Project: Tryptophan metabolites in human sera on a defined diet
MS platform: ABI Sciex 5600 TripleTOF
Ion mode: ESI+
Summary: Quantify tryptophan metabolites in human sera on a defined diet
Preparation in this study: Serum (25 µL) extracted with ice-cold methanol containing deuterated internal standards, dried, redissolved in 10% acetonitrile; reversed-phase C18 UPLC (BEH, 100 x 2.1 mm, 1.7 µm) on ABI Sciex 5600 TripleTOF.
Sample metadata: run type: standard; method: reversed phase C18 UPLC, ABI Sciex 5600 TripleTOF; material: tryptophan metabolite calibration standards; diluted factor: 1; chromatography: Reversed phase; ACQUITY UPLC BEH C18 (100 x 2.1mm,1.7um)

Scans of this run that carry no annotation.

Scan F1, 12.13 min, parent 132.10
mz	Int.
55.91	100.0
58.04	6.8
62.90	77.8
62.90	14.1
63.89	14.3
71.89	41.6
72.90	76.1
73.90	26.8
86.02	33.1
86.06	8.3
89.90	25.4
90.90	51.0
103.90	27.3
131.98	30.7

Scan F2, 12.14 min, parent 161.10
mz	Int.
55.91	36.9
57.90	25.0
72.90	33.7
74.90	34.2
84.92	100.0
96.91	45.3
115.91	38.9

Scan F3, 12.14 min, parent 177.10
mz	Int.
55.91	79.4
56.91	33.1
71.89	30.8
71.90	5.1
72.90	100.0
73.91	2.6
77.00	8.0
89.90	24.4
91.01	5.8
94.85	11.8
96.91	49.2
100.90	15.2
116.87	9.8
117.88	44.4

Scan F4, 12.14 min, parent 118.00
mz	Int.
55.03	7.6
55.91	56.6
56.92	7.8
57.90	3.9
58.04	80.6
59.90	100.0
61.89	12.1
71.89	26.1
72.90	58.1
76.89	6.8
76.90	41.7
89.90	4.9
118.03	43.3

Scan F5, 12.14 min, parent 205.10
mz	Int.
55.91	24.5
65.01	26.4
91.01	62.5
115.00	70.3
148.95	100.0

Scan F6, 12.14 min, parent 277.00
mz	Int.
56.94	15.1
74.90	17.3
90.98	9.6
110.95	10.5
277.01	100.0
277.02	16.7
277.06	66.7

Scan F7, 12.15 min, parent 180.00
mz	Int.
50.99	76.2
87.93	100.0

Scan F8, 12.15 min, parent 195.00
mz	Int.
51.00	29.1
57.90	12.4
65.01	19.7
77.00	100.0
91.01	7.8
92.99	7.8
95.00	59.5
164.99	10.5

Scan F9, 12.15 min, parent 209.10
mz	Int.
71.89	6.5
72.90	23.0
72.90	3.3
91.01	5.5
132.84	100.0
149.83	57.4
167.84	30.0

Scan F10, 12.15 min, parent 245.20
mz	Int.
55.91	17.7
59.90	18.3
199.04	100.0

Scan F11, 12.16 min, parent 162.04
mz	Int.
55.91	30.2
57.91	100.0
58.91	38.8
74.90	35.0
84.92	18.6
98.91	20.1
162.04	12.9

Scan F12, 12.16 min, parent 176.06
mz	Int.
55.91	100.0
72.90	90.3
118.01	13.5
